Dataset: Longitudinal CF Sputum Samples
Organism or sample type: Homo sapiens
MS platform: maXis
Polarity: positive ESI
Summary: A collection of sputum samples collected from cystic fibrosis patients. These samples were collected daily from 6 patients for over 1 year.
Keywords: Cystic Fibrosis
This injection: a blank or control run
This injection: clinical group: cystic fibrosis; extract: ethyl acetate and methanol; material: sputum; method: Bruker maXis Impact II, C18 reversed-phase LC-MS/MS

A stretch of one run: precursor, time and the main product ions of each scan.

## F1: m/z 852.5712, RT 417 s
125.097 15
133.083 13
163.926 13
227.194 12
287.267 11
305.848 11
512.242 11
514.231 11
525.398 10
581.303 14
671.481 13
712.853 13
729.093 13
748.471 11
772.031 12
808.000 100
808.982 13
812.975 12
829.020 11
831.408 14
837.107 12
852.574 90

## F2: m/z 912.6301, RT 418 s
74.934 5
117.092 4
133.968 4
243.921 3
261.062 4
308.159 5
424.998 4
547.727 5
601.976 4
612.710 4
635.254 4
654.566 4
656.514 3
668.136 4
695.005 3
717.116 5
757.308 4
847.023 3
876.998 4
908.678 3
908.735 3
912.629 100

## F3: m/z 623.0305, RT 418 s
133.088 10
164.082 9
274.939 10
284.995 8
289.942 10
351.985 9
352.939 9
353.961 11
354.933 8
370.961 8
393.969 19
413.827 8
419.822 8
455.990 10
477.988 37
478.995 11
494.024 11
540.001 100
541.008 12
558.006 28
559.008 9
623.024 97

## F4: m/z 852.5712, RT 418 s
116.080 14
132.965 13
243.022 14
279.117 17
337.152 12
348.805 13
420.249 13
467.909 14
494.967 16
500.561 13
517.976 14
519.114 11
542.221 14
607.043 12
661.073 12
746.676 11
807.993 67
808.063 16
808.998 13
834.621 13
850.618 12
852.563 100

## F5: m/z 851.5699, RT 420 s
116.080 8
117.091 15
119.095 8
161.932 6
191.064 7
221.020 6
270.144 6
283.263 6
416.368 6
420.012 6
513.704 6
564.050 5
624.630 6
639.050 7
667.190 7
695.192 7
774.448 7
797.822 6
808.002 24
812.296 9
850.057 7
851.568 100

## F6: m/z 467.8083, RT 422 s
99.080 25
161.091 13
205.031 14
214.913 13
225.055 15
237.158 12
250.975 16
252.895 14
313.224 12
351.137 13
373.372 23
381.192 22
391.180 12
401.962 16
412.287 12
415.382 14
428.305 19
430.206 13
449.111 16
453.204 13
464.794 14
467.814 100

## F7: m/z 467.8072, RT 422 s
166.001 5
199.076 7
203.025 6
231.131 6
237.111 4
244.784 6
250.155 7
336.735 7
340.652 6
341.314 8
357.155 5
387.072 5
389.246 7
397.328 6
402.262 5
403.212 5
411.850 5
422.177 8
432.120 6
441.255 6
465.299 6
467.809 100

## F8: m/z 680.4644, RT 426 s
157.976 33
194.123 24
246.189 36
277.086 34
321.141 26
324.839 29
329.168 36
337.107 29
373.028 21
381.333 41
403.289 23
407.102 23
423.027 37
511.770 25
513.070 22
550.177 21
563.242 29
660.094 22
671.160 24
677.012 27
677.405 22
680.465 100

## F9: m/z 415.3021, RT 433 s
119.054 8
123.110 7
139.003 8
179.026 9
181.003 6
196.925 7
213.066 8
215.173 6
235.054 6
244.791 7
249.109 8
284.054 6
289.225 7
291.235 7
307.218 7
314.202 6
323.152 11
345.934 8
348.796 8
394.226 11
412.300 6
415.303 100

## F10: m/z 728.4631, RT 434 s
173.056 7
175.100 5
202.078 6
249.215 5
256.915 4
275.070 5
295.189 5
306.079 6
322.899 4
343.154 5
362.238 4
459.911 5
526.927 8
543.008 5
596.100 5
623.432 8
632.812 6
634.865 6
651.654 5
703.953 12
708.492 8
728.459 100

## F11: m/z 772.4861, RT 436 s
87.063 10
148.083 10
152.933 11
222.145 9
231.062 8
245.194 10
338.831 7
405.249 8
416.105 13
420.136 8
451.277 9
497.367 8
497.568 7
527.174 8
556.270 7
599.005 7
621.937 9
644.946 7
693.479 10
706.153 11
753.024 8
772.486 100

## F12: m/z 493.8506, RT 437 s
115.074 52
117.090 100
137.055 50
175.142 58
231.095 49
282.194 63
286.879 61
294.901 51
302.070 70
311.192 50
312.913 50
331.883 49
340.823 46
343.063 58
365.163 53
372.221 63
372.432 67
389.253 82
391.257 81
448.385 53
451.254 49
458.178 49

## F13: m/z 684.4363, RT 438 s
134.092 2
163.109 2
193.122 2
196.061 1
236.132 2
236.215 2
243.175 2
245.055 2
248.203 2
293.247 1
315.183 2
368.429 2
411.217 1
414.985 1
438.781 2
534.238 2
548.581 2
622.142 2
628.427 2
661.513 2
670.909 2
684.435 100

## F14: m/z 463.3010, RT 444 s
84.961 11
110.022 5
111.040 4
127.038 6
127.112 5
143.085 4
175.025 4
185.078 4
188.090 5
189.937 4
199.097 6
215.088 5
226.929 4
258.924 7
294.868 6
357.213 4
377.192 4
379.016 4
394.862 5
411.280 4
426.389 4
463.301 100

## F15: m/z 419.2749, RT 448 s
149.021 9
155.066 6
163.106 8
166.008 7
171.011 6
172.066 7
190.028 6
199.972 8
208.890 7
217.089 10
246.942 7
266.130 6
288.089 7
288.793 8
293.137 18
321.136 6
323.194 6
324.314 6
332.797 6
366.171 8
395.149 6
419.275 100

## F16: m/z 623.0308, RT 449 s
135.079 9
239.128 7
295.934 7
299.168 9
314.339 7
331.955 7
349.958 10
391.972 9
393.972 28
395.973 9
411.992 7
455.992 16
475.982 15
476.017 16
477.988 45
496.208 8
540.008 91
541.009 15
558.013 39
559.015 13
620.453 7
623.035 100

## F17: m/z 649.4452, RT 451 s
175.091 7
222.908 7
238.098 6
252.074 9
256.079 7
276.127 10
316.832 6
369.046 9
375.241 8
408.916 6
412.062 7
424.011 9
431.108 9
483.931 8
484.134 8
534.934 9
546.652 8
549.981 6
578.031 6
585.986 6
631.466 6
649.454 100

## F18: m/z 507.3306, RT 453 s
149.041 4
171.062 5
184.964 5
200.031 5
208.841 4
259.054 3
271.050 5
310.259 3
311.048 4
317.222 4
323.945 4
327.149 4
339.850 4
374.226 4
387.264 4
394.974 3
447.284 3
455.991 4
466.799 3
495.750 5
504.203 3
507.328 100

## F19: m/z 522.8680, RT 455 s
117.093 71
117.153 45
175.128 47
178.128 48
195.124 39
213.138 47
239.116 42
262.192 44
269.899 44
271.131 50
325.941 47
333.055 62
348.129 46
387.219 44
389.828 49
476.314 46
482.145 53
507.420 64
509.408 87
520.382 55
521.305 51
521.340 100

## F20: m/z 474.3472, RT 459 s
98.976 18
121.069 16
171.013 17
182.972 20
197.058 13
205.118 21
218.975 18
261.232 13
264.120 12
277.172 11
288.032 15
317.355 17
322.299 24
323.841 11
326.333 16
395.120 15
397.265 11
409.114 13
427.276 13
449.169 21
449.234 12
474.342 100

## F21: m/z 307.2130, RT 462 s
91.051 7
108.076 10
117.041 9
121.011 9
138.006 7
153.002 29
154.007 7
155.018 29
156.026 7
156.999 20
171.014 100
172.867 11
172.997 7
174.900 7
175.020 9
181.044 8
184.983 9
192.917 9
204.093 7
225.099 7
248.020 7
276.798 10

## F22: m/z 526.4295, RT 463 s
133.083 22
141.960 7
155.141 7
161.931 8
210.026 8
240.866 9
261.893 7
271.130 33
276.894 9
308.836 9
352.842 9
373.928 13
408.995 10
416.457 7
439.875 11
443.206 7
485.246 7
507.417 100
508.413 28
509.391 33
510.398 9
526.430 43

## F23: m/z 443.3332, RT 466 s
131.975 7
135.114 9
165.097 5
167.058 7
212.896 7
226.941 5
243.144 7
243.894 8
244.969 6
247.056 5
322.222 10
324.327 6
331.764 6
334.751 7
367.097 7
378.264 6
381.185 7
387.002 9
409.232 5
427.282 6
443.334 100

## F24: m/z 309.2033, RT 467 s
85.063 9
106.978 9
109.064 7
116.980 10
121.012 16
128.907 8
133.967 8
137.009 19
153.003 16
155.018 27
156.019 6
171.015 100
171.107 7
172.013 15
173.011 16
174.015 7
186.936 9
210.920 8
226.027 7
227.854 8
229.918 7
245.016 7

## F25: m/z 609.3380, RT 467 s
111.113 2
207.096 3
209.102 2
211.095 2
237.056 2
256.918 2
257.082 2
268.077 2
276.852 2
311.251 3
322.249 2
336.940 2
337.168 2
351.946 3
363.896 2
364.910 3
420.750 2
438.655 2
589.248 3
606.453 2
607.735 2
609.338 100

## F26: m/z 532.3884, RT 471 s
159.118 40
164.077 32
218.012 32
239.030 41
245.036 46
246.162 31
257.106 35
260.134 43
310.223 30
334.038 39
371.189 32
388.007 31
442.981 31
445.112 35
461.001 30
467.073 31
475.190 30
477.964 40
481.201 35
489.993 36
511.011 32
532.390 100

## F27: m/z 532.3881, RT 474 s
133.980 19
147.084 20
175.137 26
178.128 19
261.260 22
276.062 17
332.980 16
354.428 17
370.000 19
385.346 19
389.195 16
396.220 19
403.243 21
422.909 16
426.245 16
426.939 14
454.166 14
462.118 15
489.892 15
490.088 14
496.731 17
532.391 100

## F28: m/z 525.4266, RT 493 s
137.006 2
155.017 2
171.013 5
271.127 7
439.317 7
440.319 3
507.416 51
508.417 21
509.400 13
510.395 5
522.596 3
523.595 2
525.426 100

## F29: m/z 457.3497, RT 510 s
101.938 11
127.034 6
167.038 10
186.149 8
193.019 7
219.107 7
237.183 9
261.003 7
269.081 12
282.053 6
287.908 9
293.077 10
301.801 6
325.270 7
331.142 9
339.224 8
379.267 6
391.729 7
425.197 7
440.038 8
440.336 7
457.352 100

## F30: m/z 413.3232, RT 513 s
148.977 7
158.969 6
163.074 6
175.022 6
187.065 7
189.864 10
191.103 11
193.000 7
213.962 6
219.173 8
247.170 6
261.098 9
297.169 7
322.316 11
337.189 6
349.807 7
358.948 6
395.336 7
395.711 8
398.056 7
398.861 7
413.321 100

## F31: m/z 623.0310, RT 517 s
124.085 12
152.986 11
225.133 12
229.917 7
244.928 10
252.090 9
274.038 7
314.193 8
319.263 7
325.271 19
333.239 9
353.953 8
374.960 10
379.951 8
393.977 12
413.974 11
475.987 21
477.989 38
540.002 72
558.024 21
621.369 8
623.026 100

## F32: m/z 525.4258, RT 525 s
171.013 10
271.130 17
272.133 4
439.315 9
440.316 5
507.415 100
508.416 43
509.411 26
510.398 7
525.424 52

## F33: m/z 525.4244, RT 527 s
155.017 3
171.015 7
271.129 15
273.127 5
439.314 8
507.415 100
508.418 32
509.401 22
510.402 9
511.393 4
525.423 49

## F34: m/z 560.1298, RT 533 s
109.099 16
185.151 9
209.030 10
224.063 14
225.041 19
227.045 16
241.111 8
284.044 11
287.013 14
288.010 14
299.061 13
300.067 25
301.062 15
302.076 11
302.958 9
311.902 9
355.072 10
357.066 14
359.065 11
557.395 37
558.399 15
560.132 100

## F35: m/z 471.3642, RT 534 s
91.056 7
93.071 8
95.086 10
100.079 13
109.102 8
127.116 9
137.094 8
169.045 8
231.065 7
240.102 6
251.051 8
254.960 8
269.051 10
287.086 7
311.168 7
317.150 6
362.296 7
379.314 9
407.003 7
410.292 8
435.346 9
471.367 100

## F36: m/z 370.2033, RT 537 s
83.089 6
101.055 8
126.987 5
129.991 5
149.095 7
157.014 5
165.036 8
168.070 5
180.989 7
184.016 6
184.989 6
211.100 5
230.131 6
233.100 5
256.101 5
307.142 12
309.156 9
324.327 18
325.181 6
348.217 5
368.335 8
368.426 100

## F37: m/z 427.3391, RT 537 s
120.128 6
150.156 7
151.049 5
179.066 6
183.895 7
185.132 7
191.125 7
219.178 6
233.156 6
249.143 7
256.050 7
263.905 5
309.161 6
311.292 24
312.960 6
327.073 6
367.168 6
382.360 6
424.482 5
425.390 5
425.482 8
427.339 100

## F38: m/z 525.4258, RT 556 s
155.018 4
171.013 9
271.131 18
439.320 9
440.319 3
507.415 100
508.417 29
509.390 16
510.404 8
522.592 3
525.427 58

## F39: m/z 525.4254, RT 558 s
171.014 9
172.017 4
271.128 17
439.318 8
441.316 3
507.414 100
508.415 32
509.400 21
510.394 7
525.425 61

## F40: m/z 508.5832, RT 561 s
121.061 6
181.084 9
196.074 7
198.935 6
239.093 7
247.168 6
247.939 14
299.252 5
317.236 6
351.214 9
361.334 6
382.333 10
415.967 9
452.273 6
508.583 100

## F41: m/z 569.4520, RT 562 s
101.059 9
141.069 9
146.978 8
147.001 11
148.010 9
152.999 9
165.053 8
165.122 12
171.014 36
184.980 8
206.052 14
221.100 8
225.040 13
227.017 26
240.975 8
243.067 9
251.165 8
308.850 8
408.864 8
455.223 8
551.453 13
569.455 100

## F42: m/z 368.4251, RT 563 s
119.087 6
123.116 10
159.116 6
171.095 10
171.116 6
179.099 5
184.881 7
208.075 5
275.123 5
297.100 7
324.334 14
341.134 5
368.424 100

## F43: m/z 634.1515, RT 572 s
223.063 15
224.062 17
225.064 20
227.037 10
268.997 11
299.062 15
301.062 10
302.071 10
304.012 9
344.032 10
355.065 16
356.077 23
357.067 38
358.069 24
359.064 15
360.030 12
361.026 14
373.109 9
375.102 9
376.091 9
602.494 9
634.152 100

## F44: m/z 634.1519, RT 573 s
167.063 15
197.069 14
223.067 22
281.111 15
285.006 26
286.015 16
287.005 28
288.009 15
300.062 32
301.056 31
302.068 20
355.077 30
356.072 17
357.057 33
358.073 44
359.065 15
373.090 16
374.106 22
375.105 18
432.100 15
601.483 39
634.154 100

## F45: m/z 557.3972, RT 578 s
152.014 8
160.094 7
175.107 9
179.101 7
211.248 8
213.006 8
216.986 12
222.154 8
225.041 13
228.021 8
231.099 7
239.123 8
244.079 8
247.022 9
253.101 9
256.147 7
273.984 8
399.130 8
461.334 7
465.120 7
542.188 7
557.400 100

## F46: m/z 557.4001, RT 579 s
151.109 7
179.102 9
209.010 7
223.054 6
225.038 11
237.114 8
253.102 7
271.120 7
279.156 7
300.117 8
311.138 7
345.959 10
367.126 7
403.906 9
423.196 8
424.163 7
436.204 7
461.345 12
529.358 10
555.271 10
555.306 7
557.395 100

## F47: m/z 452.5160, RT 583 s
122.096 10
153.128 7
165.091 6
182.058 6
195.064 5
209.092 5
210.079 10
221.116 6
228.265 6
236.094 5
237.110 7
265.097 5
293.135 5
308.931 7
335.144 7
349.038 6
355.308 5
437.334 6
438.340 11
452.516 100

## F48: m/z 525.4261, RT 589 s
171.016 5
271.129 15
273.131 3
439.320 11
507.415 100
508.419 37
509.400 22
510.396 11
511.402 4
522.596 3
525.427 75

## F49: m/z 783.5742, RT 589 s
393.297 100
394.303 22
395.294 4
413.266 63
414.271 14

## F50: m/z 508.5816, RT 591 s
107.082 4
136.073 5
137.133 4
171.011 5
203.848 3
212.070 5
251.119 4
256.301 6
265.100 4
284.847 4
318.794 6
321.172 3
326.187 3
336.972 4
347.178 3
374.725 4
378.985 3
389.285 4
400.092 6
409.275 3
506.568 4
508.580 100

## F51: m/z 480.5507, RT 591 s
101.064 7
113.069 8
115.073 8
118.981 10
157.020 5
163.170 7
189.075 6
211.026 5
221.119 5
223.068 5
228.022 7
228.269 5
267.270 5
272.997 8
275.115 4
339.308 7
378.163 4
399.296 5
449.312 5
477.441 6
478.442 5
480.549 100

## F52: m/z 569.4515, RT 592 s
111.074 7
166.098 5
185.130 6
195.100 8
207.033 5
211.027 13
213.162 6
228.026 13
237.115 5
237.187 8
250.103 6
283.286 11
292.167 5
301.215 7
337.125 8
365.168 7
379.171 6
393.297 11
439.059 5
551.469 7
554.404 8
569.449 100

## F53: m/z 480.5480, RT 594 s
123.039 6
139.025 8
163.113 8
172.051 6
173.015 9
177.132 7
182.107 7
206.092 6
225.040 11
226.034 6
227.221 7
235.132 10
246.880 6
254.293 6
256.300 13
257.301 12
268.065 7
299.043 6
303.200 7
345.817 7
447.451 9
480.550 100

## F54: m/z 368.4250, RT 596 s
101.060 26
173.088 6
196.089 5
202.098 6
203.037 7
224.124 6
226.064 4
324.332 9
366.209 4
368.427 100

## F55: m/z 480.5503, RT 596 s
127.111 6
140.068 6
148.082 5
174.009 7
181.095 7
193.084 8
209.009 5
213.016 6
223.067 4
228.017 5
237.079 4
252.167 6
257.299 4
261.079 4
267.115 4
291.083 4
299.069 4
324.223 5
337.220 4
375.966 4
478.551 4
480.548 100

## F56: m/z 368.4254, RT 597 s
101.062 19
107.059 5
111.044 16
129.057 10
139.101 10
151.116 6
161.097 5
184.894 7
221.111 5
246.037 5
284.170 7
353.181 6
366.288 8
368.425 100

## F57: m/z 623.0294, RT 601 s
155.115 23
178.121 18
223.078 20
252.139 18
252.168 23
273.105 18
281.125 21
288.058 20
301.268 19
360.847 19
368.278 23
393.295 50
439.194 20
540.004 36
554.501 19
601.490 60
602.487 70
603.481 33
604.469 20
621.353 20
621.414 22
623.027 100

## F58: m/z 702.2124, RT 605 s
167.053 12
223.064 44
224.063 8
225.044 18
267.000 7
281.051 15
282.053 9
285.009 26
297.081 9
299.060 46
300.063 9
301.063 8
341.017 10
355.070 100
356.071 29
357.068 23
359.028 47
360.029 15
371.102 24
372.101 11
429.089 21
430.093 10

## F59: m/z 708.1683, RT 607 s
224.067 10
225.057 8
282.047 7
287.000 8
300.062 12
301.058 14
337.111 11
355.070 20
356.071 23
357.068 33
358.068 19
359.026 10
359.057 12
360.035 11
361.024 19
362.025 8
373.095 7
374.093 9
430.091 7
431.084 18
432.097 10
708.173 100

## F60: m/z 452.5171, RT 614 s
125.093 5
127.020 6
151.079 5
163.074 6
165.054 6
175.031 6
179.105 6
184.886 6
193.095 5
213.142 7
223.948 6
228.262 11
237.103 8
258.107 6
269.075 7
304.029 5
393.202 5
401.350 6
407.790 5
409.111 5
437.342 14
452.521 100

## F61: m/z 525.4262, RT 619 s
155.019 4
171.014 6
271.128 19
272.131 3
439.315 12
507.417 100
508.421 42
509.403 27
510.402 8
522.584 3
525.426 86

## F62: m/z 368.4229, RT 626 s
101.061 15
104.006 5
111.060 9
151.028 6
179.063 7
180.168 6
191.151 7
221.081 5
229.123 5
248.204 7
270.193 4
350.193 5
351.185 5
368.424 100

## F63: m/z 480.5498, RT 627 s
133.099 5
140.082 7
155.093 10
173.015 7
181.098 6
211.029 6
222.078 7
225.044 6
240.083 6
245.037 7
249.173 6
251.123 7
301.072 16
365.163 5
365.222 5
372.233 6
389.228 5
420.248 7
477.332 5
478.438 7
478.532 10
480.551 100
